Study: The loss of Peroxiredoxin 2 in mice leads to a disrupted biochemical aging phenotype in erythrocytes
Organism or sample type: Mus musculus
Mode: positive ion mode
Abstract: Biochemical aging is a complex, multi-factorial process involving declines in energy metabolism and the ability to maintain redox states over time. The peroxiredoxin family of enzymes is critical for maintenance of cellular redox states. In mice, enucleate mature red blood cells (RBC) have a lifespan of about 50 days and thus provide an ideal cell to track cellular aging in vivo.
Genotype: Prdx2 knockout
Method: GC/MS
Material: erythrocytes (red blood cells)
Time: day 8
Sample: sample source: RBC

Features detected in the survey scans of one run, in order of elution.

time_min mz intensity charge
17.44 115.1 8.1e4 -
17.44 220.2 6.5e4 -
17.44 223.1 6.4e4 -
17.44 134.0 5.9e4 -
17.45 72.4 2.0e5 -
17.45 205.7 1.4e5 -
17.45 118.9 7.9e4 -
17.45 339.1 7.2e4 -
17.45 278.8 5.9e4 -
17.45 265.9 5.9e4 -
17.46 135.1 1.2e5 -
17.46 249.1 1.1e5 -
17.46 204.0 5.9e4 -
17.47 269.1 6.2e4 -
17.47 339.4 6.0e4 -
17.48 57.2 7.8e4 -
17.48 59.1 9.4e4 -
17.48 250.2 5.9e4 -
17.49 326.1 9.6e4 -
17.49 367.5 6.2e4 1
17.49 204.6 1.1e5 -
17.49 430.1 8.1e4 -
17.49 357.2 7.9e4 -
17.49 146.1 7.5e4 -
17.50 75.0 1.8e5 -
17.50 149.4 6.7e4 -
17.51 267.6 7.2e4 -
17.51 401.1 6.9e4 -
17.51 429.6 7.1e4 -
17.51 344.1 6.1e4 -
17.52 72.4 1.6e5 -
17.52 195.2 8.9e4 -
17.52 197.3 7.5e4 -
17.52 248.4 5.9e4 -
17.52 279.6 6.8e4 -
17.53 179.2 6.2e4 -
17.53 131.1 8.7e4 -
17.53 239.2 7.2e4 -
17.53 96.7 7.8e4 -
17.53 295.2 6.9e4 -
17.54 415.2 1.0e5 1
17.54 69.0 7.3e4 -
17.54 284.1 6.6e4 -
17.54 222.3 6.2e4 -
17.55 103.0 7.9e4 -
17.55 81.0 7.2e4 -
17.55 413.3 6.4e4 -
17.55 327.2 9.9e4 -
17.55 326.2 9.2e4 -
17.55 251.4 6.1e4 -
17.55 328.0 7.7e4 -
17.55 145.5 7.1e4 -
17.56 205.9 1.9e5 -
17.56 132.4 8.0e4 -
17.57 77.2 6.8e4 -
17.57 219.2 6.3e4 -
17.57 196.9 6.3e4 -
17.57 313.1 6.1e4 -
17.59 133.0 2.7e5 -
17.59 177.1 1.1e5 -
17.59 327.3 9.3e4 -
17.59 223.1 6.3e4 -
17.59 57.2 9.2e4 -
17.60 280.2 1.3e5 -
17.60 205.6 1.5e5 -
17.60 326.2 9.8e4 -
17.60 251.0 7.7e4 -
17.60 194.2 6.9e4 -
17.60 163.1 6.8e4 -
17.60 253.2 6.4e4 -
17.60 79.2 6.0e4 -
17.61 148.7 9.1e4 -
17.61 415.0 7.0e4 -
17.61 72.1 1.4e5 -
17.61 325.3 1.0e5 -
17.61 220.6 7.4e4 -
17.61 251.1 7.2e4 -
17.62 341.9 1.8e5 -
17.62 356.0 9.0e4 -
17.62 119.0 7.5e4 -
17.63 429.2 1.2e5 -
17.63 192.1 1.1e5 -
17.63 283.1 2.1e5 -
17.63 190.1 6.6e4 -
17.63 399.2 6.5e4 -
17.64 401.0 9.0e4 -
17.64 251.0 8.8e4 -
17.64 204.1 7.5e4 -
17.64 220.3 7.1e4 -
17.64 222.3 6.9e4 -
17.64 118.3 6.3e4 -
17.64 97.0 7.0e4 -
17.64 78.2 6.4e4 -
17.64 248.7 6.1e4 -
17.65 284.2 6.0e4 -
17.65 342.6 1.7e5 -
17.65 148.0 1.3e5 -
17.65 146.2 8.4e4 -
17.66 204.9 1.5e5 -
17.66 326.5 8.1e4 -
